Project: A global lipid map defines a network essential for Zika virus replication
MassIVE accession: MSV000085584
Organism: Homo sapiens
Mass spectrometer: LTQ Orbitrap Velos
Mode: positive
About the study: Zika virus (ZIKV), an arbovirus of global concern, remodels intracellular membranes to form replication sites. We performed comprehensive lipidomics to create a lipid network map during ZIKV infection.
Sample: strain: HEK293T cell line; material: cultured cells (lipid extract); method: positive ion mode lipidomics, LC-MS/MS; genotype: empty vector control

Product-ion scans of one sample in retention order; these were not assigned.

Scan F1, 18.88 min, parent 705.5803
[184.074,100]; [185.077,27]; [186.078,12]; [125.000,2]

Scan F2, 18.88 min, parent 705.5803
[184.045,100]; [185.033,33]; [687.788,15]; [186.021,14]

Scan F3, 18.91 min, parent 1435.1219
[915.667,100]; [732.625,75]; [703.602,51]; [746.656,10]; [717.755,3]; [916.912,2]; [733.399,2]; [914.319,2]

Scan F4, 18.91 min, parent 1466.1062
[733.641,100]; [732.655,57]; [734.625,51]; [747.660,14]; [748.655,9]; [746.669,8]; [1407.176,6]; [916.738,6]; [917.786,4]; [915.703,2]

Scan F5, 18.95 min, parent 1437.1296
[916.666,100]; [733.662,93]; [917.665,85]; [704.626,58]; [732.612,50]; [915.672,47]; [703.604,44]; [734.622,41]; [705.693,38]; [747.738,10]

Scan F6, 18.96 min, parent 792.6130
[734.662,100]; [733.685,29]; [184.083,26]; [607.667,11]; [754.605,11]; [651.722,6]; [593.747,6]; [755.727,4]; [609.602,3]; [185.122,3]

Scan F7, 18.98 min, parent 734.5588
[184.025,100]; [185.011,26]; [186.053,12]

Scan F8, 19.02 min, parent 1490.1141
[758.609,100]; [732.620,98]; [772.709,15]; [746.656,14]; [759.251,6]; [915.723,6]; [941.766,5]; [1431.324,5]; [733.572,2]

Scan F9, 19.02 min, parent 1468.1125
[184.074,100]; [185.077,20]; [186.078,11]; [125.000,6]

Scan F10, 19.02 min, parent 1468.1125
[734.677,100]; [733.680,71]; [735.653,67]; [736.627,21]; [732.594,20]; [748.698,16]; [749.679,12]; [747.695,10]; [1409.257,7]; [917.730,6]

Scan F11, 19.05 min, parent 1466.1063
[733.640,100]; [732.649,64]; [734.616,63]; [747.632,14]; [748.638,10]; [746.668,10]; [916.793,7]; [1407.212,5]; [915.755,3]; [917.785,3]

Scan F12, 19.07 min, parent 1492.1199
[759.635,100]; [733.631,83]; [732.645,57]; [760.636,55]; [758.631,53]; [734.643,48]; [773.695,14]; [1433.205,11]; [747.692,10]; [772.652,9]

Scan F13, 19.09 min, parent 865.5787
[680.664,100]; [734.715,41]; [605.563,21]; [733.104,20]; [679.885,15]; [847.693,10]; [767.443,7]; [778.776,6]; [781.613,5]; [678.766,5]

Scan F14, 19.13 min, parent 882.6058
[822.501,100]; [308.079,91]; [478.282,42]; [600.396,35]; [865.285,33]; [476.277,33]; [628.287,32]; [504.486,32]; [795.634,29]; [598.204,17]

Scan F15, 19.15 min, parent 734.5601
[184.092,100]; [185.095,26]; [186.083,11]; [482.422,4]; [350.311,2]

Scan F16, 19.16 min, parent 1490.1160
[758.591,100]; [732.587,82]; [772.629,14]; [746.666,12]; [915.647,6]; [941.731,6]; [1431.094,5]; [759.540,2]

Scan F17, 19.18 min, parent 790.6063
[649.547,100]; [605.625,18]; [732.582,17]; [650.274,5]; [591.609,2]

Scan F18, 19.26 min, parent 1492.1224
[759.666,100]; [733.621,88]; [758.658,64]; [732.611,59]; [760.632,58]; [734.649,44]; [773.703,14]; [747.657,12]; [1433.352,10]; [774.728,10]

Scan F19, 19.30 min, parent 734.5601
[184.075,100]; [185.088,27]; [186.074,11]

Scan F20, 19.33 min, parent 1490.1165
[758.632,100]; [732.615,81]; [772.663,15]; [746.663,13]; [941.673,6]; [915.639,5]; [1431.252,4]; [733.349,3]; [759.439,3]

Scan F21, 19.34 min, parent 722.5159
[184.074,100]; [185.077,26]; [359.259,14]; [186.078,10]; [364.262,6]; [266.285,5]; [125.000,3]; [119.086,3]; [131.086,2]; [129.055,2]

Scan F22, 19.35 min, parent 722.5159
[364.276,100]; [359.307,35]; [184.064,20]; [704.608,15]; [364.937,6]; [185.071,5]; [186.053,2]

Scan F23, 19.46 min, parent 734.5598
[184.053,100]; [185.042,33]; [186.031,13]

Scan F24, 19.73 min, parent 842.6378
[784.687,100]; [657.674,64]; [701.652,10]; [783.675,8]; [656.841,7]; [655.661,4]; [643.596,3]; [741.664,3]; [658.594,2]

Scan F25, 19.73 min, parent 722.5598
[184.074,100]; [185.077,27]; [186.078,11]; [722.556,11]; [125.000,3]

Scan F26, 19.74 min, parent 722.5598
[184.049,100]; [185.039,30]; [186.022,11]; [705.577,4]; [364.338,2]

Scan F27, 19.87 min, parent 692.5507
[184.055,100]; [185.027,25]; [551.564,19]; [186.018,10]; [452.363,3]; [550.586,3]; [451.324,3]; [549.510,2]

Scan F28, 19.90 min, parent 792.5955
[651.609,100]; [184.070,74]; [607.646,18]; [652.292,5]; [650.981,4]; [606.708,4]; [605.630,2]

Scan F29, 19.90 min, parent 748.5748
[184.074,100]; [185.077,25]; [186.078,10]; [125.000,3]

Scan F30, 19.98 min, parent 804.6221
[605.607,100]; [746.586,46]; [619.621,15]; [606.587,2]; [663.653,2]

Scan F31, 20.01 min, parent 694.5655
[184.074,100]; [185.077,28]; [186.078,13]; [125.000,3]

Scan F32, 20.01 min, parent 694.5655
[184.054,100]; [185.060,32]; [186.055,14]

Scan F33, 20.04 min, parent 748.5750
[184.051,100]; [185.041,26]; [364.276,25]; [186.054,12]; [385.276,8]; [730.630,4]

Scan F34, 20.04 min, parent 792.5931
[183.991,100]; [651.576,92]; [607.608,37]; [606.646,9]; [605.637,6]; [652.241,3]

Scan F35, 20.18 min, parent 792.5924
[184.062,100]; [651.585,20]; [607.617,19]; [612.709,11]; [526.397,7]; [264.278,6]; [552.439,4]; [606.631,4]; [630.670,2]; [605.623,2]

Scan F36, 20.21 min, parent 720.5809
[184.074,100]; [185.077,27]; [186.078,11]; [125.000,3]

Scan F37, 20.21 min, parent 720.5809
[184.016,100]; [185.013,28]; [186.013,10]

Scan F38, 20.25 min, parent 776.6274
[391.311,100]; [390.299,66]; [392.314,55]; [386.321,34]; [758.609,24]; [387.327,20]; [591.669,19]; [385.289,14]; [577.659,11]; [718.654,10]

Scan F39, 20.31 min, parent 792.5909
[184.063,100]; [651.620,26]; [607.649,16]; [526.408,7]; [552.420,6]; [606.709,4]; [605.731,3]; [612.621,3]; [506.372,2]

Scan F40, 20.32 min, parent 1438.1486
[719.665,100]; [718.638,58]; [720.653,52]; [733.689,13]; [732.740,9]; [734.679,9]; [902.716,7]; [903.779,6]; [1379.204,5]; [901.706,4]

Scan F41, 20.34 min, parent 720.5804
[184.074,100]; [185.077,26]; [186.078,11]; [125.000,3]

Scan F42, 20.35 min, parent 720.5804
[184.004,100]; [185.007,35]; [186.035,13]

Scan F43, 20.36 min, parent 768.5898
[184.024,100]; [627.577,20]; [709.540,17]; [708.573,12]; [585.630,4]; [626.636,3]

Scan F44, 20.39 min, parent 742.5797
[601.593,100]; [184.037,44]; [682.598,14]; [683.553,9]; [602.297,5]; [502.366,3]

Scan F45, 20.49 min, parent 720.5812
[184.074,100]; [185.077,27]; [186.078,11]; [125.000,3]

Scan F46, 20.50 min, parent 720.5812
[184.028,100]; [185.004,30]; [186.028,14]

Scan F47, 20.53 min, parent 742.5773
[601.587,100]; [184.072,70]; [682.574,13]; [683.567,9]; [502.405,5]; [602.230,5]

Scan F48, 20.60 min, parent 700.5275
[390.283,100]; [311.269,18]; [682.592,12]; [391.070,6]

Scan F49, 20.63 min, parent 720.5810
[184.074,100]; [185.077,26]; [186.078,12]; [125.000,3]

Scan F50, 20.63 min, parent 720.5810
[184.041,100]; [185.013,30]; [186.012,14]

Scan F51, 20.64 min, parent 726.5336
[365.279,100]; [364.285,74]; [366.244,55]; [708.577,34]; [362.316,29]; [363.310,23]; [361.318,17]; [366.852,4]; [585.514,3]

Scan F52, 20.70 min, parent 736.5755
[184.074,100]; [185.077,25]; [186.078,11]; [125.000,3]

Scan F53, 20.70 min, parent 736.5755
[184.072,100]; [185.097,26]; [186.051,10]

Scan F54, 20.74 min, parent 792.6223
[734.621,100]; [651.620,49]; [733.603,22]; [607.620,21]; [184.022,7]; [606.651,5]

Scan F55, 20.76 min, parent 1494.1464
[760.663,100]; [734.629,91]; [774.674,18]; [748.636,14]; [943.676,8]; [1435.359,6]; [917.638,6]; [759.582,3]; [735.271,3]

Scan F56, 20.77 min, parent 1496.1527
[761.671,100]; [735.644,86]; [734.650,61]; [760.704,54]; [762.650,53]; [736.619,44]; [775.685,13]; [749.699,12]; [1437.217,9]; [774.694,9]

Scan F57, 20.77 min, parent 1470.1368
[735.664,100]; [736.640,62]; [734.670,55]; [749.696,16]; [750.714,10]; [748.656,9]; [1411.224,5]; [919.690,5]; [918.776,5]; [734.045,4]

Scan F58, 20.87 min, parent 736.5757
[184.015,100]; [185.009,31]; [186.073,15]

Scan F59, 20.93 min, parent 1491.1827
[760.704,100]; [943.676,94]; [731.648,68]; [730.645,22]; [761.670,20]; [774.751,11]; [745.772,6]; [760.082,5]; [744.697,4]; [775.685,3]

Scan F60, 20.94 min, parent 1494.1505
[760.631,100]; [734.657,80]; [748.747,13]; [774.700,11]; [733.817,10]; [761.601,10]; [943.778,9]; [1435.207,7]; [945.772,7]; [732.836,7]

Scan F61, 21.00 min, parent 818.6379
[760.678,100]; [677.646,22]; [633.684,20]; [184.090,9]; [759.815,5]; [758.611,3]; [761.525,3]

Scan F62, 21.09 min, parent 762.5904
[184.028,100]; [185.005,31]; [378.271,10]; [186.014,9]; [385.277,4]

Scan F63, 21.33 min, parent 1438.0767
[719.646,100]; [718.376,36]; [577.641,29]; [578.618,29]; [579.663,16]; [873.670,9]; [339.339,5]; [308.323,4]; [774.753,4]; [720.644,3]

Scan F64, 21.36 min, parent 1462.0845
[603.659,100]; [577.651,65]; [744.645,54]; [718.682,40]; [578.409,9]; [730.914,4]; [732.737,3]; [1321.309,3]

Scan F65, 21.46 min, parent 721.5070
[580.596,100]; [184.040,87]; [578.598,24]; [579.628,18]; [185.025,11]

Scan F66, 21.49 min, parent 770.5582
[629.612,100]; [628.721,26]; [184.067,13]; [627.670,9]; [630.392,3]

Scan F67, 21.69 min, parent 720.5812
[184.074,100]; [185.077,23]; [186.078,10]; [125.000,3]

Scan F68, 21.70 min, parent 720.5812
[184.011,100]; [185.003,26]; [186.004,13]; [480.327,5]; [479.368,4]; [579.548,3]

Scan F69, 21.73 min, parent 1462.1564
[744.640,100]; [718.623,91]; [732.665,14]; [758.672,14]; [927.673,9]; [719.232,6]; [901.784,6]; [1403.169,6]; [745.440,4]

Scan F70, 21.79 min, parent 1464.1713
[720.649,100]; [744.650,70]; [758.707,13]; [734.745,11]; [927.792,8]; [746.640,5]; [903.779,5]; [1405.164,5]; [718.673,4]; [745.629,4]

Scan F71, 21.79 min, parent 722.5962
[184.074,100]; [185.077,27]; [186.078,11]; [125.000,4]

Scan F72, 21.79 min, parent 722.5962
[184.062,100]; [185.050,29]; [186.065,12]

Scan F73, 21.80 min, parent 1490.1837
[746.661,100]; [744.677,86]; [720.630,64]; [745.696,59]; [770.633,47]; [758.649,16]; [760.733,12]; [927.719,10]; [1431.238,9]; [784.637,9]

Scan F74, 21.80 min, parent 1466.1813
[720.678,100]; [746.680,95]; [721.691,43]; [745.708,32]; [722.686,21]; [744.678,16]; [734.694,15]; [760.719,15]; [929.672,9]; [903.659,8]

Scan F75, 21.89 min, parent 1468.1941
[747.722,100]; [721.707,96]; [746.736,59]; [720.721,58]; [748.700,52]; [722.715,49]; [761.744,19]; [735.771,17]; [760.779,10]; [1409.285,10]

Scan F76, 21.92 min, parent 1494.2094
[747.695,100]; [746.687,69]; [748.676,57]; [761.704,15]; [760.674,10]; [930.766,9]; [762.707,9]; [1435.305,5]; [931.853,5]; [720.686,4]

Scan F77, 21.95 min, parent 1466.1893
[746.663,100]; [720.621,92]; [734.654,14]; [760.706,12]; [929.756,7]; [1407.278,7]; [903.716,7]; [721.420,4]

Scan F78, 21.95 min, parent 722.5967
[184.074,100]; [185.077,27]; [186.078,12]; [125.000,4]

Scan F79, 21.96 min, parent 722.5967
[184.104,100]; [185.080,30]; [186.117,13]

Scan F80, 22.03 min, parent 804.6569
[390.287,100]; [415.422,45]; [746.672,31]; [605.564,29]; [619.610,20]; [663.595,13]; [786.710,12]; [538.470,3]; [292.280,3]

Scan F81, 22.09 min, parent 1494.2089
[747.698,100]; [746.663,57]; [748.695,56]; [761.769,19]; [762.761,10]; [760.715,8]; [930.846,7]; [931.785,5]; [1434.812,3]; [1435.436,3]

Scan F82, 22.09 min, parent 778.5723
[637.604,100]; [364.282,31]; [415.345,17]; [390.311,12]; [760.641,6]; [389.335,5]; [638.268,4]; [392.330,4]

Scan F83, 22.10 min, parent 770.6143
[629.614,100]; [184.072,28]; [710.631,18]; [711.596,9]; [630.307,5]; [709.756,2]

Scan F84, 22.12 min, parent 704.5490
[340.294,100]; [341.296,66]; [339.290,59]; [365.265,15]; [364.262,11]; [267.288,9]; [366.267,9]; [266.284,8]; [314.277,5]; [135.117,4]

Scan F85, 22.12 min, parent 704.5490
[365.324,100]; [364.325,68]; [366.282,59]; [686.602,33]; [340.361,26]; [341.337,18]; [339.342,15]; [391.344,6]; [392.310,5]; [563.628,5]

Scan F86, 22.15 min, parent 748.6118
[184.074,100]; [185.077,26]; [186.078,10]; [125.000,3]

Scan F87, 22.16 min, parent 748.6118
[184.067,100]; [185.040,29]; [186.062,11]

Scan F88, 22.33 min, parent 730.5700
[589.636,100]; [391.358,16]; [390.379,11]; [392.353,10]; [712.661,4]; [340.385,3]; [590.599,2]; [339.372,2]; [341.356,2]

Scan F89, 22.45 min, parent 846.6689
[184.074,100]; [661.614,51]; [705.582,26]; [109.101,5]; [123.116,4]; [265.256,4]; [321.317,4]; [95.086,4]; [97.101,4]; [660.772,3]

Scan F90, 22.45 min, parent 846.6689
[788.673,100]; [661.706,34]; [705.635,19]; [789.619,3]

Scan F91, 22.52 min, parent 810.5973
[627.534,100]; [146.982,67]; [751.527,62]; [810.601,40]; [605.552,38]; [184.074,16]; [467.254,4]

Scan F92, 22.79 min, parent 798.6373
[184.021,100]; [657.650,85]; [656.688,15]; [739.610,6]; [184.850,5]; [655.720,5]; [658.632,2]

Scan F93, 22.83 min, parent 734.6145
[593.604,100]; [555.580,61]; [537.548,24]; [183.988,12]; [554.871,11]; [313.312,5]; [636.708,2]

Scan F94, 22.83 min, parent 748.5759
[607.628,100]; [606.687,14]; [184.062,12]; [605.678,9]; [608.231,6]

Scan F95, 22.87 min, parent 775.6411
[184.022,100]; [634.635,90]; [632.758,20]; [633.762,19]; [185.027,18]; [717.716,14]; [733.609,12]; [651.643,7]; [677.653,7]; [650.673,5]

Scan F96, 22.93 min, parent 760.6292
[619.627,100]; [184.028,36]; [605.627,27]; [581.512,10]; [563.704,4]; [620.533,3]

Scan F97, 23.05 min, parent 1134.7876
[1117.013,100]; [604.751,47]; [490.462,46]; [1099.080,43]; [810.896,37]; [1115.959,25]; [648.701,24]; [606.942,22]; [1087.961,18]; [798.657,16]

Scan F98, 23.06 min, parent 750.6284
[184.074,100]; [185.077,26]; [186.078,10]; [125.000,3]

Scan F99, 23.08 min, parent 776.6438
[184.073,100]; [185.075,21]; [733.639,11]; [186.063,4]

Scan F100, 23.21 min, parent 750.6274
[184.074,100]; [185.077,24]; [186.078,10]; [125.000,3]

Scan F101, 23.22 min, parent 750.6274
[184.088,100]; [185.081,28]; [186.074,11]

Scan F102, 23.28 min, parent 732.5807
[393.373,100]; [365.320,100]; [364.331,76]; [392.342,64]; [394.325,57]; [714.666,56]; [366.323,56]; [368.366,32]; [591.658,26]; [340.350,25]

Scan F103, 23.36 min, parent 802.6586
[184.055,100]; [185.073,20]; [759.614,14]; [186.028,4]; [661.638,3]

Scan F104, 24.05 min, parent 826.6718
[766.697,100]; [767.660,34]; [685.694,31]; [184.003,28]; [765.686,9]; [642.674,2]

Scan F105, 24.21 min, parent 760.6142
[184.074,100]; [368.325,94]; [369.328,65]; [367.321,55]; [396.356,25]; [397.359,21]; [393.297,17]; [395.353,13]; [392.294,11]; [295.319,9]

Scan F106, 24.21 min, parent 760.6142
[393.349,100]; [392.359,68]; [394.348,53]; [742.707,37]; [368.360,28]; [365.314,25]; [619.662,24]; [364.319,20]; [369.372,18]; [367.370,17]

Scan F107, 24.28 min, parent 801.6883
[184.024,100]; [660.697,11]; [783.764,8]; [185.007,2]

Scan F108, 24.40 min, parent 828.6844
[183.976,100]; [828.692,35]; [687.768,7]; [768.672,3]; [744.612,2]; [643.659,2]

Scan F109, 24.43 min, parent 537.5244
[281.237,100]; [225.166,45]; [297.290,43]; [263.285,33]; [155.106,29]; [141.098,23]; [239.189,23]; [127.088,18]; [169.119,17]; [183.141,12]

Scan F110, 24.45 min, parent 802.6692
[183.992,100]; [661.630,23]; [617.731,4]; [184.837,3]; [759.582,3]; [603.601,3]; [784.746,2]

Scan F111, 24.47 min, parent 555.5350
[537.596,100]; [538.450,6]; [287.327,5]; [342.685,4]; [311.315,3]; [243.088,3]; [513.291,2]; [509.848,2]; [403.125,2]

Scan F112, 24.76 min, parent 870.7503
[184.074,100]; [264.269,17]; [125.000,3]

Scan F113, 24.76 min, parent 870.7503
[794.793,100]; [812.636,57]; [632.692,15]; [650.673,11]; [184.031,8]; [794.107,8]; [795.648,3]; [813.470,2]; [824.852,2]

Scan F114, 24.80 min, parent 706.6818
[580.378,100]; [648.644,38]; [579.401,32]; [630.683,29]; [688.794,18]; [184.061,12]; [646.645,11]; [565.676,9]; [454.289,7]; [581.255,6]

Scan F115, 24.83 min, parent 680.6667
[622.665,100]; [663.624,97]; [662.775,55]; [604.701,44]; [645.644,20]; [623.730,11]; [495.512,10]; [624.595,10]; [479.872,9]; [354.398,9]

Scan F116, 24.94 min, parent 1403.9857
[1386.740,100]; [796.556,33]; [1065.722,29]; [1347.911,26]; [1387.997,21]; [597.923,18]; [839.800,16]; [1332.068,14]; [550.783,14]; [1383.056,11]

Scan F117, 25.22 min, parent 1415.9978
[824.684,100]; [840.034,78]; [1398.005,65]; [863.763,49]; [879.630,46]; [812.792,40]; [821.615,37]; [1356.026,34]; [374.255,28]; [564.695,25]

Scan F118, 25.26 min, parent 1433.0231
[857.667,100]; [858.430,73]; [853.608,39]; [1415.378,37]; [872.634,34]; [573.475,27]; [885.603,26]; [871.508,24]; [1179.188,21]; [1177.574,18]
